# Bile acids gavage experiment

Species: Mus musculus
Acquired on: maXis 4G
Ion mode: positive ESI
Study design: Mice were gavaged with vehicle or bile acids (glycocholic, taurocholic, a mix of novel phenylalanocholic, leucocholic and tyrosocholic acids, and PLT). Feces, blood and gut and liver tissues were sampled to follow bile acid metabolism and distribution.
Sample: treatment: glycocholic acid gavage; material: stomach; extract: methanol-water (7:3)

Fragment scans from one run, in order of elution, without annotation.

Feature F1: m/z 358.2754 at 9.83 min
strong (>30%): 240.2666 298.2538
medium (5-30%): 87.0269 99.0268 252.2675 95.0876 241.2671 119.0164 358.2768 80.0551 81.0713 116.0537 97.0963 109.1027

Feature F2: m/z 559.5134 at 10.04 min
strong (>30%): 559.5128
medium (5-30%): 193.0864 226.9501 237.1093 135.0059
weak (<5%): 120.0844 507.2935 159.1165 521.4081 121.1067 557.4617 471.3000 403.2059 179.0642

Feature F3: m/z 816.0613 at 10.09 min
strong (>30%): 184.0735
medium (5-30%): 813.5284 185.0773 813.6121 812.6038 813.6688 186.0833 812.5021 302.1960 315.0511 796.5469 132.1015 481.2820 133.0882

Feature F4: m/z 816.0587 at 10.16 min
strong (>30%): 184.0717
medium (5-30%): 813.5317 812.5253 185.0758 813.6257 186.0786 812.6051 353.1443 269.2337 270.9768 813.4059 164.0060 205.0759 145.0289

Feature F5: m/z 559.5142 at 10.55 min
strong (>30%): 559.5128
medium (5-30%): 226.9536 501.3832 137.0547 311.1393
weak (<5%): 262.2421 134.9996 197.1006 218.9159 557.3450 231.1294 425.2145 495.2436 329.1578

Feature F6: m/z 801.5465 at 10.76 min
strong (>30%): 801.5420 521.3032
medium (5-30%): 184.0726 226.9433 123.0405 621.4935 745.4921 195.0965 799.5214 86.0977 158.9561 383.2024 146.9850 159.0362

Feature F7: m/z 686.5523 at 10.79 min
strong (>30%): 317.2054
medium (5-30%): 686.5626 318.2133 181.0845 134.9994 137.0555 235.1317 283.2667 110.1060 197.1002 137.1335
weak (<5%): 216.9207 289.1487 351.0215

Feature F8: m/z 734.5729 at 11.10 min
strong (>30%): 184.0739
medium (5-30%): 270.9738 134.9988 273.0285 158.9614 311.1358 226.9452 325.2109 101.0623 185.0750 197.0784 124.0521 417.2022 322.1459

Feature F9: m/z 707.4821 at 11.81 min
strong (>30%): 639.4929 640.4977
medium (5-30%): 551.3325 607.3834 495.2648 641.4872 303.2216 135.0038 349.2129 162.0552 588.1224 365.1626 337.2631 664.4771

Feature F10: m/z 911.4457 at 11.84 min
strong (>30%): 226.9514
medium (5-30%): 294.9421 158.9637 227.9538 639.4907 193.0796 212.9792
weak (<5%): 641.4957 241.0823 295.0110 443.3916 357.1873 331.2689 226.9051

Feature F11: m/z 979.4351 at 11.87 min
strong (>30%): 226.9519
medium (5-30%): 158.9647 362.9253 294.9423 298.9724
weak (<5%): 447.9197 195.1438 287.1507 362.1317

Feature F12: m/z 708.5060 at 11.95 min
strong (>30%): 639.4951 551.3250 607.3969 663.4606 640.5029 495.2674 664.4623
medium (5-30%): 608.3936 552.3306 641.4979 439.2046 496.2729 351.1325 441.2062

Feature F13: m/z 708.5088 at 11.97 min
strong (>30%): 607.3890 551.3284 495.2639 663.4568 608.3977 639.4932 664.4587
medium (5-30%): 552.3317 496.2699 640.5051 609.3985 439.2026 666.4604 553.3374

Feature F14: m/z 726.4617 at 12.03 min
strong (>30%): 685.4351 686.4380
medium (5-30%): 687.4424

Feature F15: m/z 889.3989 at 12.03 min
strong (>30%): 226.9506
medium (5-30%): 158.9626 205.0789 697.4516 685.4482 756.5693 294.9339 230.2493 90.9790 282.9703 299.0452 177.0998 240.9919 269.9998

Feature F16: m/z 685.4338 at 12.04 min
strong (>30%): 685.4352

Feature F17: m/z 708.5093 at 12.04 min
strong (>30%): 607.3898 551.3273 663.4514 608.3922 495.2652 664.4566 552.3306
medium (5-30%): 496.2667 609.3970 439.2072 665.4634 553.3340
weak (<5%): 639.4962 708.5078

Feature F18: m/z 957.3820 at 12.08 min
strong (>30%): 295.1498 226.9514
medium (5-30%): 293.1308 293.1727 296.1518 295.1133 297.1311 685.4308 297.2429 294.1768 237.1086 298.9738 158.9585
weak (<5%): 195.0969

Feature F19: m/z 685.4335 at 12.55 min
strong (>30%): 685.4354
medium (5-30%): 615.4931 317.2071 197.0753 181.0814 616.4984 230.9851 249.1089
weak (<5%): 123.0391 158.9634 89.0593 379.1593 132.9878 683.6290

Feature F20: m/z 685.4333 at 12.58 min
strong (>30%): 685.4351
medium (5-30%): 615.4913 616.4960 123.0418 181.0816 209.1131 226.9533 90.9776 617.5184 317.2058 253.1173 153.0525 409.2298 209.0856

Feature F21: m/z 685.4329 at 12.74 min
strong (>30%): 685.4339 615.4937 616.5031
medium (5-30%): 317.2029 617.5079 193.0872 318.2116 90.9809 137.0586 136.0888 226.9489 211.0926 337.2692 241.1111

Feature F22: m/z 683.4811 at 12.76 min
strong (>30%): 615.4922
medium (5-30%): 616.4995 617.4913 359.2611 193.0897 313.2766 325.2184 207.0943
weak (<5%): 123.0457 215.0515 337.2709 209.0739 405.1898 317.2080

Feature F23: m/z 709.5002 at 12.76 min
strong (>30%): 641.5136 642.5116
medium (5-30%): 551.3273 607.3951 552.3388 608.3997 643.5054 663.4557 495.2649 496.2624 251.1124 664.4565 164.0776 295.1503

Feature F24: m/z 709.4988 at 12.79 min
strong (>30%): 641.5097 642.5139
medium (5-30%): 551.3203 607.3884 643.5249 663.4467 608.3796
weak (<5%): 195.0974 303.2300 495.2676 496.2640 279.1149 351.1681 359.2614

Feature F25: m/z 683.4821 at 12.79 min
strong (>30%): 615.4963
medium (5-30%): 616.5018 253.1426 617.4874 617.5147 359.2467 181.0862 311.1433 164.0895 249.1223 255.1274 383.1666
weak (<5%): 265.1091 235.1309

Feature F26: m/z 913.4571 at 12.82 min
strong (>30%): 226.9497
medium (5-30%): 158.9656 281.1349 294.9367 123.1194 199.0571 780.5624 911.7757 333.2030 317.0566 539.3453 133.9913 306.1469 321.1054

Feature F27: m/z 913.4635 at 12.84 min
strong (>30%): 226.9521
medium (5-30%): 294.9463 158.9655 227.9571 297.1614 255.1152 251.0866 262.1537
weak (<5%): 249.1061 356.0736 209.0763 519.3994 316.0407

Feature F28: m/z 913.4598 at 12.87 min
strong (>30%): 226.9493
medium (5-30%): 158.9633 294.9412 227.9601 123.0415 722.4860 781.5424 421.1741 385.0304 401.2322 275.9589 641.5016 369.1966 253.1409

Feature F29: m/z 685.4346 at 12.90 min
strong (>30%): 685.4351 615.4976
medium (5-30%): 616.4974 317.2084 617.5069 323.1413 255.1163 226.9437 137.0478 359.2191 295.1509 311.1524 339.1768 291.1939

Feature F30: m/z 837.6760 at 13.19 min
strong (>30%): 184.0732
medium (5-30%): 146.9816 651.5353 834.5995 833.5839 780.5519 774.5214 775.5264 650.5206 778.5993 207.9983 362.9181 837.6719 835.6035

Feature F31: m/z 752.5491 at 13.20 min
strong (>30%): 146.9825 573.4839
medium (5-30%): 697.4796 551.5011 184.0750 200.9500 694.5123 389.3052 226.9501 146.9589 441.2315
weak (<5%): 164.9895 276.9345 239.2344

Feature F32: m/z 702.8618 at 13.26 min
strong (>30%): 226.9504
medium (5-30%): 158.9632 362.9253 430.9155 294.9393 227.9545
weak (<5%): 184.0719 200.9519 228.9550 90.9763

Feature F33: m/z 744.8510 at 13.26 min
strong (>30%): 200.9510 336.9271 184.0743
medium (5-30%): 226.9518 404.9160 472.9039 158.9613 146.9779 268.9344
weak (<5%): 90.9764 446.9080 540.8962 174.9531 270.9663

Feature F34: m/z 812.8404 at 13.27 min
strong (>30%): 184.0735
medium (5-30%): 226.9493 472.9042 404.9147 540.8853 336.9208 362.9282 810.6097 86.0964 158.9630 200.9539 608.8978 185.0794 810.5428

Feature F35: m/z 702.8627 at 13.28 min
strong (>30%): 226.9506
medium (5-30%): 158.9630 362.9240 430.9106 200.9476
weak (<5%): 294.9366 90.9773 227.9564 184.0753 296.8873 378.9148

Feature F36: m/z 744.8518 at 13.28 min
strong (>30%): 200.9501 336.9220 184.0714
medium (5-30%): 226.9504 404.9147 472.9061 270.9820 94.0726 139.0732 394.8963 268.9366 605.5558 362.9201 603.5477

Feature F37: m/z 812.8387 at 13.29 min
strong (>30%): 184.0722
medium (5-30%): 336.9180 226.9493 200.9519 185.0752 404.9151 472.8994 810.6002
weak (<5%): 207.9971 756.5484 540.8722 280.8920 405.9281 237.1494

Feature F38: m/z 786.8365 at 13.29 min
strong (>30%): 184.0726
medium (5-30%): 226.9503 378.9136 783.5586 146.9784 336.9365 310.9285 446.8763 242.9328 200.9530
weak (<5%): 185.0723 600.5370 599.4918 582.8724

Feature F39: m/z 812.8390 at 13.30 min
strong (>30%): 184.0726
medium (5-30%): 200.9542 336.9238 226.9523 185.0746 404.9155
weak (<5%): 810.5984 472.8968 186.0694 207.9929 146.9862 782.5380 362.9245 809.6454

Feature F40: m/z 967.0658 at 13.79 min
strong (>30%): 922.0093
medium (5-30%): 923.0551 923.0099 756.2310 921.5745 135.0060 209.0769 758.9009
weak (<5%): 830.9072 84.0788
